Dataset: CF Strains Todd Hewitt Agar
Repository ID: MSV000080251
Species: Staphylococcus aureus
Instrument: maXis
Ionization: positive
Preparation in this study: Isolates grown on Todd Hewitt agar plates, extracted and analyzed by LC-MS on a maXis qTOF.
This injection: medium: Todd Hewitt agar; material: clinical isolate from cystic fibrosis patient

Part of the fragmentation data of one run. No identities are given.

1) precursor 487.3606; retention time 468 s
487.3604 <999>
317.2006 <98>
291.1230 <87>
349.2290 <77>
363.9930 <70>
196.0391 <68>
387.2575 <68>
244.1389 <63>
273.1278 <63>
317.0932 <63>
427.2303 <63>
286.9929 <58>
356.9502 <57>
216.9165 <53>
269.0332 <53>
338.8057 <53>
359.8820 <53>
485.3822 <53>
458.9489 <52>
297.2399 <51>
400.0760 <51>
401.3494 <51>

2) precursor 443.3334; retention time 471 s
443.3340 <999>
283.2738 <117>
165.0915 <103>
156.9568 <97>
341.1922 <81>
120.0837 <80>
139.0772 <76>
232.0210 <75>
280.1573 <74>
131.0066 <72>
115.0381 <67>
140.0542 <67>
228.9787 <65>
375.7069 <64>
107.0847 <61>
404.0464 <60>
112.1230 <58>
135.0834 <58>
194.1151 <58>
227.1294 <58>
224.1016 <57>
366.9728 <56>

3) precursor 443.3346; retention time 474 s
443.3377 <999>
283.2635 <189>
128.0764 <139>
150.0972 <121>
247.0487 <119>
96.0927 <112>
299.1898 <112>
107.0723 <106>
107.0353 <105>
273.2132 <103>
176.0700 <99>
309.1049 <95>
163.1355 <90>
317.1996 <88>
441.4153 <84>
164.9279 <82>
285.1604 <81>
181.1175 <79>
440.4218 <79>
387.2418 <71>
107.0888 <70>
212.1414 <70>

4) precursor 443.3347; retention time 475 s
443.3321 <999>
317.2103 <145>
185.1259 <128>
345.7016 <116>
177.0168 <112>
285.8493 <112>
414.9198 <109>
87.0612 <106>
227.1594 <106>
426.8528 <102>
283.2738 <97>
279.2564 <95>
162.0482 <94>
177.0952 <92>
79.0328 <89>
212.0577 <89>
271.1603 <89>
340.3180 <87>
155.8530 <85>
319.2175 <84>
299.1901 <82>
168.0600 <80>

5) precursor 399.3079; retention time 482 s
399.3085 <999>
397.2403 <143>
162.8667 <124>
349.8203 <112>
163.1509 <109>
370.2782 <104>
240.9689 <97>
112.9603 <96>
144.0966 <94>
164.9205 <87>
254.2910 <79>
381.2063 <79>
167.1310 <76>
214.9391 <76>
285.1098 <74>
376.7249 <74>
216.8699 <67>
290.1473 <67>
226.0223 <64>
285.1165 <62>
352.0585 <60>
257.0628 <52>

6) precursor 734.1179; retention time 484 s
377.2285 <999>
589.5170 <380>
731.4761 <300>
590.5295 <229>
267.1747 <205>
291.1808 <202>
480.3239 <194>
117.0984 <172>
730.5280 <172>
197.0676 <169>
377.2664 <169>
378.2310 <166>
478.3044 <166>
158.9931 <161>
301.1773 <156>
185.0718 <153>
614.9611 <153>
624.8005 <153>
734.1215 <153>
86.0993 <150>
251.2378 <150>
344.1803 <147>

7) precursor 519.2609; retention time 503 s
519.2598 <999>
363.1784 <158>
281.2232 <127>
363.2162 <122>
359.0305 <114>
463.2859 <111>
489.7370 <103>
172.9975 <101>
175.0350 <101>
216.9577 <101>
177.0884 <100>
472.2935 <100>
132.1010 <97>
227.2043 <97>
347.2520 <97>
119.0859 <93>
210.1571 <93>
280.1940 <88>
170.0943 <87>
120.0011 <84>
298.2280 <84>
459.3236 <84>

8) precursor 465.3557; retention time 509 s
465.3555 <999>
311.2975 <117>
353.2277 <92>
176.0675 <38>
145.1101 <37>
224.0927 <33>
317.0474 <31>
123.1131 <30>
302.9948 <30>
85.0713 <29>
102.0900 <29>
312.2862 <28>
107.0518 <28>
222.1151 <27>
278.2175 <26>
352.1628 <26>
328.3206 <26>
463.2901 <26>
374.2287 <25>
376.2697 <25>
378.2157 <24>
127.0863 <24>

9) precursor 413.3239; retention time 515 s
413.3241 <999>
79.0540 <109>
69.9173 <89>
184.9907 <80>
177.1268 <79>
371.1699 <79>
224.1433 <78>
296.1614 <74>
411.1059 <74>
151.0608 <73>
190.0211 <72>
284.1647 <68>
277.3263 <64>
103.0382 <61>
299.2543 <61>
337.2051 <61>
411.4727 <61>
263.0092 <59>
208.9743 <57>
375.1560 <56>
90.1033 <55>
371.2389 <55>

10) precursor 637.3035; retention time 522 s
581.2418 <999>
393.0844 <497>
582.2482 <391>
637.3046 <281>
337.0341 <197>
583.2548 <189>
526.1816 <168>
239.0569 <160>
147.1213 <150>
372.2390 <142>
194.8773 <132>
155.1488 <128>
500.7343 <128>
397.3291 <126>
162.0101 <122>
390.9160 <122>
525.1713 <122>
117.0897 <120>
190.0264 <120>
563.3057 <120>
176.0647 <116>
349.2216 <116>

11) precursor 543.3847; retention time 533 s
543.3843 <999>
167.1027 <179>
417.2431 <158>
176.0675 <153>
376.2041 <146>
284.2488 <143>
102.1101 <141>
150.0607 <141>
150.0899 <141>
405.3341 <136>
251.9915 <134>
409.3865 <134>
541.3322 <134>
166.9845 <131>
447.3495 <131>
165.0583 <129>
197.0816 <129>
403.2556 <129>
190.1252 <127>
236.0993 <127>
217.1832 <124>
283.2570 <120>

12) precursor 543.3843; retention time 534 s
543.3856 <999>
184.8826 <277>
491.2340 <227>
379.3107 <215>
502.1995 <215>
161.1335 <203>
534.3414 <203>
107.0889 <197>
437.7729 <197>
401.3100 <175>
208.8910 <172>
395.1848 <172>
541.8672 <172>
242.8457 <169>
291.9142 <169>
343.1266 <160>
360.9957 <160>
403.2278 <160>
405.3343 <157>
250.8789 <154>
396.9097 <154>
192.9564 <145>

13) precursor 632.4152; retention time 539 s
632.4111 <999>
572.3977 <273>
520.2677 <218>
461.2728 <186>
457.2639 <179>
460.2738 <171>
630.3915 <149>
211.1150 <137>
109.0750 <133>
310.1652 <133>
193.1359 <130>
165.1120 <126>
458.2549 <126>
589.3525 <126>
150.0949 <122>
250.0734 <122>
301.2104 <118>
435.2669 <118>
571.4080 <118>
107.0478 <116>
313.2010 <116>
414.9765 <116>

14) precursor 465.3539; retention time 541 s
465.3560 <999>
237.2831 <141>
214.2635 <127>
463.3459 <125>
413.9082 <120>
239.1639 <117>
353.2239 <117>
142.9819 <115>
355.0826 <115>
317.1396 <113>
251.0363 <108>
157.0665 <103>
242.0038 <103>
260.9565 <101>
375.2179 <98>
368.2536 <96>
354.2253 <93>
176.0650 <91>
226.0463 <91>
248.1376 <86>
346.2379 <86>
346.6597 <86>

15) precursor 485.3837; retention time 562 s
485.3832 <999>
297.1717 <126>
251.1718 <122>
483.3701 <117>
184.8867 <111>
422.2448 <104>
447.2531 <102>
464.2621 <96>
275.2183 <94>
346.9670 <94>
89.0610 <92>
293.1829 <92>
162.9149 <90>
284.8252 <90>
194.9997 <87>
299.8404 <87>
389.2439 <81>
460.3810 <81>
483.3221 <75>
128.9510 <72>
135.0072 <70>
246.1437 <70>

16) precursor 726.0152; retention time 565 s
685.4343 <999>
686.4386 <425>
117.0907 <154>
233.1778 <124>
589.5211 <112>
724.4456 <89>
687.4421 <86>
177.1189 <66>
723.4275 <62>
551.5099 <61>
381.3071 <56>
369.2345 <54>
46.9139 <52>
251.7612 <52>
331.2304 <49>
380.2093 <49>
186.1217 <46>
211.1438 <46>
338.1329 <46>
426.8280 <46>
175.1358 <44>
332.1754 <44>

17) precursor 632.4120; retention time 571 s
632.4088 <999>
460.2629 <176>
211.0988 <160>
630.3987 <155>
290.1457 <137>
629.4378 <130>
308.1480 <126>
262.1403 <123>
572.4403 <115>
353.2902 <101>
402.2501 <101>
200.0845 <100>
442.2637 <100>
558.9500 <100>
220.1403 <98>
261.1457 <98>
175.0376 <97>
462.2678 <97>
270.2378 <95>
87.0408 <92>
401.2659 <92>
575.3919 <92>

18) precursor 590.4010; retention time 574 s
590.4025 <999>
478.2813 <304>
587.5500 <226>
366.1575 <217>
479.2758 <217>
588.5876 <198>
422.2116 <159>
242.8516 <155>
413.2649 <151>
547.4060 <131>
412.7356 <123>
404.3099 <118>
455.9339 <118>
223.1175 <112>
178.0938 <108>
278.1643 <108>
370.2702 <106>
398.7173 <106>
352.1514 <105>
184.8808 <101>
320.1449 <101>
371.1390 <101>

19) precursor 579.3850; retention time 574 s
537.3088 <999>
577.3716 <460>
538.3117 <350>
579.3875 <284>
342.7691 <159>
539.3179 <151>
577.4603 <146>
153.0586 <115>
85.1098 <114>
88.0787 <112>
285.0899 <109>
321.6619 <109>
153.0930 <104>
537.4886 <102>
275.1619 <100>
468.2709 <100>
547.3967 <100>
325.3184 <97>
301.1116 <94>
537.3749 <94>
469.2522 <92>
475.4348 <92>

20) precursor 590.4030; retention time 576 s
590.4073 <999>
587.4080 <297>
587.5364 <291>
311.2962 <271>
478.2805 <236>
310.3158 <225>
192.1509 <210>
366.1644 <210>
588.5500 <204>
587.4761 <193>
243.1525 <190>
480.2807 <187>
322.1724 <179>
347.2151 <176>
203.0822 <170>
263.9354 <170>
291.1913 <170>
559.3689 <170>
326.1955 <164>
426.4998 <164>
281.1774 <158>
177.0880 <147>

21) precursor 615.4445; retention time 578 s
615.4401 <999>
560.3915 <195>
329.2425 <157>
103.0343 <145>
556.6500 <145>
87.0459 <143>
530.4334 <143>
183.1110 <136>
257.1984 <132>
107.0910 <130>
200.1326 <130>
125.0641 <128>
546.3514 <124>
612.4172 <124>
99.1152 <122>
106.0689 <122>
613.3309 <120>
180.8958 <118>
256.1903 <118>
283.2584 <118>
356.2223 <118>
412.9623 <118>

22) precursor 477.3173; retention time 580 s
477.3195 <999>
153.0558 <412>
365.1956 <386>
311.2946 <272>
312.3018 <229>
155.0695 <140>
253.0697 <133>
366.2092 <108>
243.1924 <98>
251.0472 <90>
81.0710 <89>
459.3530 <86>
149.0203 <85>
192.0625 <84>
367.2429 <84>
475.6861 <84>
111.1190 <81>
100.0534 <80>
225.1830 <80>
117.9971 <78>
417.2997 <78>
311.0968 <77>

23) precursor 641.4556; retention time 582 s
280.1544 <999>
477.3139 <782>
278.1364 <500>
641.4460 <424>
298.1654 <334>
478.3223 <327>
281.1531 <270>
639.4249 <258>
260.1303 <244>
584.3886 <240>
234.1485 <225>
474.2813 <223>
296.1529 <209>
232.1299 <205>
299.1636 <176>
233.1547 <170>
579.4056 <152>
280.1882 <149>
622.6011 <139>
190.1615 <133>
243.1708 <131>
198.1182 <129>

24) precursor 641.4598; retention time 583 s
280.1538 <999>
477.3208 <834>
641.4541 <490>
298.1649 <366>
260.1260 <295>
478.3276 <293>
216.1411 <272>
389.1966 <259>
479.3420 <242>
472.3566 <233>
234.1476 <229>
585.3889 <229>
584.3897 <218>
235.1357 <205>
586.4151 <203>
365.1898 <201>
410.2896 <201>
281.1599 <184>
474.2827 <182>
360.1424 <171>
278.1376 <167>
83.0483 <160>

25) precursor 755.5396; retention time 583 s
132.1006 <999>
233.1759 <835>
117.0913 <819>
157.1212 <757>
195.0099 <757>
753.5911 <718>
184.0753 <710>
389.2526 <679>
157.1037 <624>
186.1208 <601>
371.2252 <585>
680.4691 <585>
564.3492 <570>
175.1323 <562>
92.1032 <546>
565.5168 <539>
280.2405 <531>
178.1336 <523>
198.9796 <515>
306.1762 <515>
331.2050 <515>
551.3277 <515>

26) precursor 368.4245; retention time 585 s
368.4275 <999>
324.3262 <131>
338.2172 <85>
341.2328 <81>
325.3200 <77>
256.2730 <76>
176.0676 <73>
170.9978 <68>
166.1584 <66>
311.2901 <66>
351.2124 <64>
351.3055 <57>
109.0958 <51>
184.8935 <45>
348.4275 <43>
299.1185 <39>
224.8344 <38>
334.0804 <34>

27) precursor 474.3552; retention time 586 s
474.3562 <999>
362.2294 <539>
153.0553 <158>
471.3369 <140>
363.2301 <133>
365.1915 <130>
171.0667 <117>
305.1733 <71>
193.0503 <70>
135.9582 <68>
189.0879 <67>
135.1250 <66>
232.1997 <63>
107.0539 <62>
197.0851 <61>
327.1692 <61>
373.8712 <60>
203.1559 <59>
245.1902 <59>
311.2971 <59>
364.2210 <58>
172.9661 <57>

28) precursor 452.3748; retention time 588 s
413.2663 <999>
301.1407 <472>
414.2663 <227>
189.0180 <181>
136.1135 <142>
222.9989 <128>
302.1416 <106>
171.0039 <97>
155.1079 <88>
150.0957 <72>
210.1134 <64>
164.1070 <62>
241.0014 <60>
182.1143 <56>
335.1130 <53>
137.1010 <51>
180.2332 <49>
197.0133 <48>
109.1117 <47>
371.1399 <47>
317.1111 <46>
327.1587 <45>

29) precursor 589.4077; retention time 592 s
199.1301 <999>
413.2647 <222>
378.2284 <185>
197.1138 <155>
414.2732 <132>
201.1799 <112>
587.5413 <100>
164.7927 <96>
586.4023 <93>
529.4445 <90>
190.1231 <88>
286.1349 <88>
200.1386 <85>
238.1074 <85>
254.1641 <85>
198.9754 <84>
258.1475 <84>
192.1756 <82>
309.3218 <81>
146.0815 <79>
353.3538 <79>
528.6082 <79>

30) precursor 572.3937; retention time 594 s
572.3902 <999>
460.2621 <559>
512.3705 <527>
248.1278 <522>
177.0899 <485>
331.2358 <459>
266.1363 <394>
247.1069 <340>
400.2474 <324>
461.2964 <281>
230.1120 <279>
462.3016 <272>
248.0952 <224>
202.1245 <213>
414.2769 <202>
301.1460 <198>
359.2278 <196>
413.2646 <194>
348.1969 <192>
175.1143 <187>
176.9627 <181>
369.1539 <172>

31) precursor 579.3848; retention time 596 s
579.3840 <999>
577.3713 <199>
577.4229 <153>
467.2618 <113>
468.2642 <105>
465.2413 <100>
507.3754 <87>
155.0695 <84>
524.4564 <83>
284.7912 <78>
184.8932 <77>
123.0403 <76>
200.1239 <76>
302.0540 <76>
202.1566 <75>
111.1211 <70>
471.2740 <67>
409.2052 <66>
466.2554 <66>
527.8079 <65>
193.0859 <64>
227.0873 <64>

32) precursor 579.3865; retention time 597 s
579.3843 <999>
577.3701 <415>
465.2444 <135>
521.3060 <91>
467.2604 <83>
188.0884 <75>
411.1860 <68>
213.1124 <62>
254.1036 <61>
481.8277 <61>
562.0369 <61>
371.1631 <60>
518.3735 <60>
282.2772 <59>
278.2968 <57>
454.2712 <57>
466.2295 <56>
576.3933 <56>
334.1562 <55>
111.0791 <54>
377.0987 <54>
523.3072 <52>

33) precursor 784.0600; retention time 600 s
186.1248 <999>
233.1752 <817>
215.1482 <782>
563.3715 <763>
781.4942 <689>
117.0889 <537>
244.1665 <521>
781.5816 <418>
157.1036 <413>
245.1681 <394>
350.2624 <359>
108.0826 <350>
282.9256 <340>
774.6419 <340>
780.5208 <335>
79.9544 <330>
263.1701 <330>
302.2057 <330>
419.7927 <325>
498.8719 <325>
158.1018 <320>
229.1379 <315>

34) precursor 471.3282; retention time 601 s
471.3276 <999>
469.3882 <340>
469.3290 <185>
193.0748 <137>
184.8879 <122>
154.9408 <118>
356.0904 <116>
443.2548 <116>
302.8284 <113>
172.9502 <109>
162.9070 <105>
268.8538 <102>
171.0938 <100>
157.1036 <98>
346.2299 <98>
429.3118 <98>
204.1059 <94>
248.1653 <94>
176.0700 <89>
161.1383 <81>
260.2340 <79>
361.2143 <79>

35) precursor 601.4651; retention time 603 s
601.4682 <999>
599.4548 <166>
422.2572 <154>
473.1014 <146>
421.2525 <141>
598.1389 <124>
118.0662 <118>
86.1012 <115>
97.1028 <111>
147.1237 <111>
81.8731 <109>
483.3697 <109>
206.1103 <108>
362.9356 <108>
278.2970 <104>
307.9422 <104>
569.9686 <104>
89.0609 <95>
133.0990 <94>
540.4146 <94>
305.1890 <92>
264.8499 <90>

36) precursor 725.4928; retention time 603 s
87.0455 <999>
200.1215 <887>
685.4404 <770>
229.1412 <566>
258.1625 <521>
319.2107 <478>
203.1310 <452>
206.1403 <287>
551.4940 <268>
262.1811 <244>
201.1207 <222>
580.5215 <198>
470.7348 <184>
297.2811 <182>
569.8357 <182>
689.4905 <179>
578.9834 <177>
287.1828 <172>
246.1622 <170>
475.2944 <167>
316.8596 <163>
145.0864 <158>

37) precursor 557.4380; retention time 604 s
557.4392 <999>
283.3036 <53>
285.8120 <53>
141.1006 <52>
387.0384 <49>
193.9183 <46>
517.9755 <44>
417.5028 <42>
384.3524 <40>
554.3533 <40>
236.1297 <40>
195.1494 <38>
295.1563 <38>
503.2909 <38>
323.9442 <37>
372.2390 <37>
406.8401 <37>
420.9666 <37>
175.0349 <36>
489.2703 <36>
428.4227 <36>
517.3450 <35>

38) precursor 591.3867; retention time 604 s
591.3877 <999>
479.2614 <350>
480.2656 <198>
193.0495 <174>
211.0557 <171>
249.1152 <164>
589.3589 <154>
267.1180 <151>
392.9862 <122>
285.1342 <117>
262.1199 <116>
419.2445 <114>
67.0093 <112>
219.1415 <109>
377.3499 <109>
532.4079 <106>
309.3175 <104>
589.8683 <104>
284.8225 <102>
149.0647 <101>
237.0746 <101>
322.1719 <101>

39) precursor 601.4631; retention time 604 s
601.4650 <999>
599.4485 <177>
211.1292 <135>
421.2640 <133>
258.1537 <124>
153.0610 <117>
218.9973 <115>
286.8178 <114>
497.2882 <112>
86.0955 <110>
313.1584 <108>
294.1837 <105>
449.2264 <105>
226.9453 <97>
240.1669 <97>
247.0893 <96>
502.1142 <94>
209.1121 <92>
598.4014 <92>
419.0437 <88>
287.1916 <87>
428.3322 <87>

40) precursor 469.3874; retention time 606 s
469.3867 <999>
159.1084 <32>
137.1335 <31>
467.3360 <30>
391.9310 <25>
328.6882 <24>
302.1165 <23>
335.2330 <23>
149.1149 <22>
217.0924 <21>
334.1529 <21>
325.9297 <21>
223.9796 <20>
243.2856 <20>
258.0709 <20>
299.1526 <19>
389.1809 <19>
177.9267 <19>
135.1157 <18>
405.2260 <18>
169.1932 <17>
464.2104 <17>

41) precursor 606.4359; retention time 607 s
322.1650 <999>
434.2886 <292>
276.1602 <183>
606.4340 <163>
388.2777 <143>
305.1512 <108>
304.1554 <105>
435.2944 <90>
258.1459 <80>
323.1656 <80>
546.4167 <74>
137.0966 <69>
235.1594 <65>
547.4149 <60>
277.1648 <55>
217.1275 <52>
603.4249 <51>
389.2808 <50>
152.1059 <44>
324.1660 <43>
207.1047 <40>
148.0774 <37>

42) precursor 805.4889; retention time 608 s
527.2993 <999>
471.2384 <925>
415.1766 <760>
528.3038 <537>
416.1804 <446>
472.2385 <206>
619.2971 <200>
732.4232 <192>
581.2414 <150>
620.3011 <140>
564.2318 <139>
675.3516 <137>
583.3592 <123>
149.0628 <119>
91.9887 <116>
563.2283 <115>
186.1280 <106>
638.2996 <106>
731.4147 <105>
101.0642 <101>
449.9179 <95>
473.2386 <94>

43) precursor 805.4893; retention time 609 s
415.1753 <999>
527.3048 <690>
471.2370 <637>
528.3056 <225>
581.2372 <203>
416.1768 <190>
675.3472 <190>
731.4148 <168>
472.2333 <155>
583.3605 <154>
529.3070 <150>
221.1148 <132>
563.2292 <132>
186.1226 <130>
276.9456 <123>
415.2355 <119>
117.0923 <115>
737.4887 <112>
97.0655 <110>
163.1131 <108>
219.1681 <108>
365.2040 <106>

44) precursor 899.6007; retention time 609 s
899.6089 <999>
219.1738 <582>
261.1875 <210>
762.4968 <210>
802.1768 <132>
265.1574 <127>
165.0199 <125>
603.2355 <121>
219.2122 <119>
220.1779 <113>
898.0834 <105>
559.9940 <103>
123.0359 <101>
417.2472 <101>
517.4963 <101>
698.4509 <101>
308.0470 <99>
755.4695 <99>
833.5116 <97>
203.1377 <95>
626.2872 <95>
682.4305 <95>

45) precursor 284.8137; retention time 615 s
186.0544 <999>
175.0661 <384>
146.0604 <273>
189.0745 <215>
69.0160 <140>
102.0538 <125>
215.1022 <125>
187.0553 <123>
161.0703 <115>
200.0613 <111>
176.0622 <107>
147.0818 <100>
135.0995 <98>
129.0547 <96>
188.0775 <92>
146.0791 <90>
199.1016 <84>
227.1413 <84>
155.0721 <80>
214.0859 <78>
201.0728 <62>
201.0051 <55>

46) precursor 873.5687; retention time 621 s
873.5733 <999>
792.5991 <190>
186.1223 <178>
221.1293 <173>
277.7431 <170>
733.5336 <166>
871.5325 <166>
867.6400 <161>
303.1708 <159>
124.0854 <154>
185.1202 <154>
388.9451 <149>
691.5270 <149>
707.4681 <142>
231.1584 <137>
698.5078 <137>
313.2708 <135>
700.4005 <135>
556.3345 <132>
594.7399 <132>
391.2735 <130>
646.3746 <125>

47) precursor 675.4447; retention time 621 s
675.4506 <999>
605.4025 <288>
235.1561 <286>
215.1642 <217>
673.4773 <212>
157.1224 <182>
673.5197 <163>
611.4603 <155>
264.1900 <149>
177.1186 <147>
133.0920 <143>
654.4611 <143>
363.1966 <139>
352.8266 <137>
214.1496 <131>
394.2716 <125>
522.1550 <125>
585.3862 <123>
607.4055 <123>
103.0401 <121>
632.5656 <121>
156.9441 <118>

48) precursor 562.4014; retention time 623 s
419.2324 <999>
363.1718 <790>
281.2910 <417>
307.1135 <408>
282.2764 <379>
559.5236 <371>
560.5150 <343>
559.3799 <329>
310.3077 <300>
364.1758 <300>
327.3402 <270>
515.3117 <228>
475.2935 <191>
516.3389 <140>
251.2722 <138>
300.3048 <136>
261.1295 <134>
276.0562 <134>
308.1143 <134>
327.3845 <130>
444.9892 <130>
524.3243 <128>

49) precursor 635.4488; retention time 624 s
633.4338 <999>
635.4464 <975>
523.3196 <415>
521.3102 <370>
475.2922 <276>
80.9476 <269>
363.1696 <259>
586.5468 <207>
411.1905 <204>
633.5768 <202>
503.3359 <199>
632.4044 <199>
393.1873 <195>
175.0324 <192>
165.9278 <187>
203.1246 <178>
89.0535 <173>
391.2701 <173>
522.8919 <170>
391.1757 <168>
509.1326 <163>
283.1636 <159>

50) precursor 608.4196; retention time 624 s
608.4201 <999>
606.4132 <608>
495.2976 <587>
551.3473 <467>
310.3116 <438>
355.0712 <344>
496.3003 <337>
383.1649 <297>
605.4084 <268>
82.9451 <246>
494.2817 <246>
588.3826 <243>
243.0892 <232>
376.2542 <224>
493.2769 <221>
606.6680 <221>
194.1372 <217>
383.1921 <217>
412.9297 <217>
164.0790 <214>
297.2058 <214>
311.2864 <210>

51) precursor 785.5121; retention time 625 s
785.5139 <999>
145.0857 <335>
783.5475 <305>
258.1581 <269>
229.1421 <216>
125.0818 <205>
203.1250 <203>
261.1704 <203>
200.1208 <186>
783.0302 <169>
131.1271 <154>
200.1492 <149>
312.2901 <137>
554.3581 <137>
248.1592 <134>
768.3311 <132>
87.0471 <122>
201.1263 <122>
728.5178 <122>
308.1502 <119>
418.2465 <115>
101.0981 <113>

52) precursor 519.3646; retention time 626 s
519.3638 <999>
407.2373 <688>
253.1761 <360>
517.3585 <221>
138.1386 <191>
408.2543 <180>
176.0700 <141>
186.8908 <139>
257.0817 <139>
363.1720 <137>
271.1848 <133>
270.1626 <129>
296.1236 <129>
461.3962 <129>
162.0481 <126>
361.2220 <124>
168.0006 <122>
379.2793 <120>
154.9211 <118>
181.9532 <118>
402.1543 <118>
184.8960 <116>

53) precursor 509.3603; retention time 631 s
509.3557 <999>
507.3311 <152>
344.1286 <136>
398.2591 <136>
301.8331 <133>
256.2887 <127>
283.2603 <127>
285.8054 <127>
205.0899 <115>
373.2332 <115>
162.0557 <113>
172.0704 <113>
184.9798 <113>
210.0446 <113>
463.3370 <113>
347.7929 <111>
100.0813 <107>
184.8864 <107>
184.1696 <105>
267.1714 <103>
488.3255 <103>
356.2595 <101>

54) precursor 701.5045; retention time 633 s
701.5073 <999>
589.3843 <239>
699.4644 <199>
124.1389 <131>
698.9440 <122>
145.0887 <119>
429.2949 <116>
648.4958 <114>
184.8828 <113>
698.4594 <113>
216.9327 <111>
362.0354 <106>
675.4490 <103>
116.0768 <100>
487.0619 <100>
488.3570 <99>
691.5759 <99>
191.0696 <96>
589.4977 <94>
326.7956 <92>
264.1778 <91>
333.1475 <88>

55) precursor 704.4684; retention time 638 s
701.5081 <999>
702.5137 <564>
704.4697 <285>
157.1233 <229>
117.0920 <194>
209.1412 <141>
175.0378 <130>
663.5004 <130>
215.1452 <126>
230.9867 <120>
244.1580 <119>
247.8340 <117>
701.8604 <117>
663.4434 <114>
158.1296 <107>
177.1138 <106>
206.1363 <103>
520.1277 <98>
167.9777 <96>
398.9521 <95>
229.1444 <93>
409.2703 <93>

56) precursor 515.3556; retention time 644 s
515.3558 <999>
140.9756 <169>
347.1742 <165>
363.8908 <154>
513.4075 <150>
210.0447 <145>
330.0917 <145>
216.9635 <141>
176.0596 <139>
274.1869 <134>
439.2256 <130>
471.3467 <130>
434.9988 <123>
510.4478 <123>
135.0048 <121>
189.0140 <121>
337.0993 <121>
158.9630 <117>
214.9974 <114>
265.1413 <114>
268.8150 <114>
253.1605 <112>

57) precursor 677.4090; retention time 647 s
677.4080 <999>
675.4495 <221>
176.0689 <150>
372.1697 <132>
164.9048 <120>
205.0868 <117>
437.1734 <113>
439.1500 <113>
495.4514 <113>
674.4622 <113>
273.0651 <105>
636.3561 <101>
336.9893 <100>
356.9198 <100>
306.8405 <98>
150.0605 <96>
311.9667 <95>
347.2107 <95>
409.2170 <95>
500.4448 <95>
301.1666 <93>
302.9666 <93>

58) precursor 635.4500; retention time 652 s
635.4497 <999>
633.4320 <493>
523.3210 <124>
521.3075 <107>
522.3094 <98>
503.9962 <60>
409.1800 <60>
318.9404 <48>
226.9497 <46>
521.3757 <43>
524.3228 <43>
199.1297 <38>
390.8770 <38>
632.5765 <36>
172.1304 <36>
591.3906 <36>
632.4217 <35>
236.7933 <34>
604.8773 <34>
391.2819 <34>
162.9935 <33>
362.9510 <32>

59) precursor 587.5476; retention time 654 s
587.5488 <999>
506.7714 <91>
312.3008 <82>
117.0923 <77>
255.2459 <76>
217.9455 <72>
339.1828 <72>
584.5696 <72>
153.0611 <71>
352.2224 <71>
554.2694 <71>
585.2860 <71>
580.5009 <70>
82.0639 <68>
318.2697 <68>
283.2830 <67>
337.8441 <67>
541.4412 <66>
313.1928 <65>
349.7867 <65>
215.1431 <61>
301.2083 <59>

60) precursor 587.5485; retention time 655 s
587.5494 <999>
585.7859 <128>
117.0932 <111>
351.0703 <98>
313.1654 <94>
216.9327 <89>
429.3573 <89>
435.3218 <88>
238.9516 <84>
585.4917 <84>
531.8438 <82>
226.9555 <80>
543.3021 <80>
157.0862 <77>
296.9041 <75>
471.2826 <75>
561.6649 <74>
505.3490 <73>
564.1317 <73>
565.9036 <71>
445.2661 <70>
164.0050 <69>

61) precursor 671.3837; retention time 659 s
671.3815 <999>
669.5866 <123>
93.0709 <115>
582.8685 <115>
299.3099 <113>
282.2804 <101>
108.0536 <100>
176.0682 <100>
219.1590 <100>
369.1422 <98>
625.3911 <98>
280.1602 <95>
647.1784 <95>
135.1201 <93>
162.0479 <93>
162.9044 <93>
291.1974 <93>
480.3668 <93>
245.1119 <91>
341.8896 <91>
473.2867 <91>
628.9807 <88>

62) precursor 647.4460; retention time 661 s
647.4475 <999>
350.1644 <140>
304.1547 <124>
305.1540 <120>
322.1743 <120>
535.3215 <103>
462.2814 <100>
158.9634 <96>
518.3356 <94>
428.8340 <93>
323.1694 <90>
491.3521 <85>
135.0000 <84>
463.3279 <84>
210.0501 <82>
645.4739 <82>
587.6009 <79>
645.4299 <79>
332.1495 <75>
490.3417 <75>
536.3502 <75>
607.4802 <75>

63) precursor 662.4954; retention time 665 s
662.4943 <999>
550.3708 <390>
659.4780 <155>
420.3080 <121>
162.9985 <113>
499.2765 <113>
445.8034 <110>
116.9500 <109>
607.3976 <104>
90.9770 <95>
438.2529 <95>
241.1384 <92>
550.1537 <91>
510.5637 <89>
485.5794 <86>
229.1350 <85>
393.2307 <85>
171.0445 <83>
357.1569 <80>
532.3760 <80>
364.1941 <76>
525.4451 <76>
